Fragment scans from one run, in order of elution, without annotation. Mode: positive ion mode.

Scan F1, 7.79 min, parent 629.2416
ProductMz:
629.2397, 627.4477, 626.3414, 592.8892, 507.2009, 411.1312, 410.1306, 409.1276, 395.3703, 385.1595, 287.0886, 262.1143, 261.1110, 189.0174, 163.0758
int:
999, 38, 22, 16, 113, 20, 80, 324, 12, 16, 30, 64, 368, 20, 15

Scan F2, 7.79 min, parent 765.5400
ProductMz:
765.5405, 763.5297, 762.4733, 359.1324
int:
999, 15, 12, 10

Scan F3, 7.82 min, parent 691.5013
ProductMz:
691.5020, 689.9384, 689.4833, 689.4343, 689.3764, 688.4503, 450.2562
int:
999, 12, 22, 21, 12, 29, 11

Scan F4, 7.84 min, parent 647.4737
ProductMz:
647.4752, 645.4583, 645.4056, 644.8980, 644.4462, 626.0164, 338.1091, 337.1045
int:
999, 21, 24, 9, 17, 16, 12, 54

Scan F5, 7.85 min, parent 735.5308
ProductMz:
735.5264, 733.5142, 733.4607, 732.4422, 149.0598
int:
999, 49, 31, 34, 18

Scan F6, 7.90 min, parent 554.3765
ProductMz:
554.3752, 552.3733, 551.6160, 551.3716, 551.2854
int:
999, 9, 8, 15, 12

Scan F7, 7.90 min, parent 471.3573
ProductMz:
469.3321, 454.3412, 453.3407, 435.3314, 425.3443, 407.3234, 405.3240, 384.3315, 383.3330, 367.3053, 159.1166, 143.0702
int:
124, 314, 999, 96, 433, 82, 87, 249, 469, 171, 136, 106

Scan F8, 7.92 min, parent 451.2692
ProductMz:
451.2680, 449.2672, 396.2030, 395.2056, 321.1380, 245.2272, 161.1329
int:
999, 23, 26, 110, 21, 41, 32

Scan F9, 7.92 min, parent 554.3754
ProductMz:
554.3747, 552.6416, 551.6388, 551.3707, 517.3353
int:
999, 5, 8, 8, 7

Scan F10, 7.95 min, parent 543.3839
ProductMz:
541.3619, 540.3565, 506.3460, 505.3394, 487.3244, 447.2957, 389.2511, 371.2410, 331.2079, 313.1987, 279.2326, 255.1676, 175.1353, 161.1324, 117.0909, 81.0310
int:
511, 291, 317, 494, 368, 859, 521, 284, 655, 555, 264, 277, 404, 267, 999, 311

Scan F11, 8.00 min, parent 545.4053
ProductMz:
545.4061, 543.3869, 505.3429, 447.2924, 389.2536, 383.3006, 117.0907, 81.0307
int:
999, 30, 21, 17, 15, 10, 13, 9

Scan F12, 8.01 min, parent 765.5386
ProductMz:
765.5397, 763.5285, 762.5527, 762.4894, 451.3236, 450.3059, 449.3058
int:
999, 76, 34, 52, 37, 159, 252

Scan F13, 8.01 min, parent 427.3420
ProductMz:
427.3396, 425.3600, 382.3242, 381.3179, 273.2220, 243.1757, 225.1636, 149.1311, 135.1209
int:
999, 40, 62, 324, 47, 64, 30, 43, 30

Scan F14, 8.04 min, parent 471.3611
ProductMz:
471.3671, 469.3388, 469.2674, 454.3381, 453.3377, 412.3318, 411.3294, 393.3118, 389.1753, 370.3269, 369.3165, 363.1749, 307.1176, 251.0478, 229.1986, 171.1156, 147.1158, 107.0888
int:
999, 90, 47, 49, 92, 183, 507, 50, 71, 112, 309, 216, 89, 209, 52, 53, 48, 48

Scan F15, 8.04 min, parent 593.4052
ProductMz:
593.4050, 591.4406, 591.3929, 591.3178, 590.8856, 590.4355, 590.3752, 535.2556, 412.3678, 411.3676, 135.1201
int:
999, 52, 113, 72, 48, 195, 37, 17, 30, 69, 16

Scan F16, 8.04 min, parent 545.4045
ProductMz:
545.4067, 543.3944, 337.1054
int:
999, 103, 61

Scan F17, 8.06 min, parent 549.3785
ProductMz:
549.3810, 547.3589, 546.4096, 421.2239, 151.1120
int:
999, 157, 94, 17, 18

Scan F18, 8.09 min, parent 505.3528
ProductMz:
505.3524, 503.3837, 503.3439, 502.3846, 502.3267, 377.1953, 337.1571, 101.0611
int:
999, 84, 40, 153, 36, 32, 23, 44

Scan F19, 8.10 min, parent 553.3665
ProductMz:
553.3666, 551.6280, 551.3894, 551.3392, 550.6324, 550.3825
int:
999, 52, 106, 33, 146, 197

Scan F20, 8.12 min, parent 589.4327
ProductMz:
589.4323, 587.4176, 587.2968, 586.4029, 586.3703, 553.8755, 395.2022, 317.1737
int:
999, 92, 59, 60, 47, 35, 47, 74

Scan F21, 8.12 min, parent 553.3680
ProductMz:
553.3665, 551.6334, 551.3834, 551.3492, 550.6343, 550.3846
int:
999, 74, 73, 56, 217, 174

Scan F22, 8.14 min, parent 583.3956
ProductMz:
583.3953, 581.3753, 581.2922, 581.0196, 365.1367, 342.2252, 317.1751
int:
999, 11, 21, 6, 8, 6, 6

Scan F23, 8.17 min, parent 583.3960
ProductMz:
583.3962, 581.4020, 580.8846, 580.3689, 523.3359
int:
999, 5, 7, 6, 6

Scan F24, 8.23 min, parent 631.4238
ProductMz:
631.4245, 629.4620, 629.4025, 628.4552
int:
999, 167, 150, 37

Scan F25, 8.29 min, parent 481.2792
ProductMz:
481.2780, 479.3466, 479.3081, 463.3249, 425.2156
int:
999, 68, 29, 30, 100

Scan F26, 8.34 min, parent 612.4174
ProductMz:
612.4166, 610.3593, 609.9184, 609.8477, 609.4319, 609.3374, 317.1738
int:
999, 14, 14, 14, 23, 31, 37

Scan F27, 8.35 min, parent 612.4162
ProductMz:
612.4163, 610.3610, 609.9160, 609.8542, 609.4244, 609.3448, 317.1741
int:
999, 8, 34, 8, 23, 16, 16

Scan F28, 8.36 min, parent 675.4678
ProductMz:
675.4718, 673.9440, 673.4873, 673.4447, 672.9407, 672.4425, 365.1383, 337.0967
int:
999, 32, 97, 106, 99, 108, 25, 22

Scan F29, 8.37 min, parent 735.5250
ProductMz:
735.5274, 733.5190, 733.4704, 732.4810, 365.1058
int:
999, 68, 80, 81, 39

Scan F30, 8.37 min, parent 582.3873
ProductMz:
582.3879, 580.4264, 579.4193, 532.3492
int:
999, 53, 45, 46

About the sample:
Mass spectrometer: maXis
This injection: run type: blank; method: C18 RP-UHPLC, positive, Bruker maXis Impact
Project: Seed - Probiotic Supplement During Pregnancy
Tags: vaginal swabs, rectal swabs, urine, probiotic, pregnant
Accession: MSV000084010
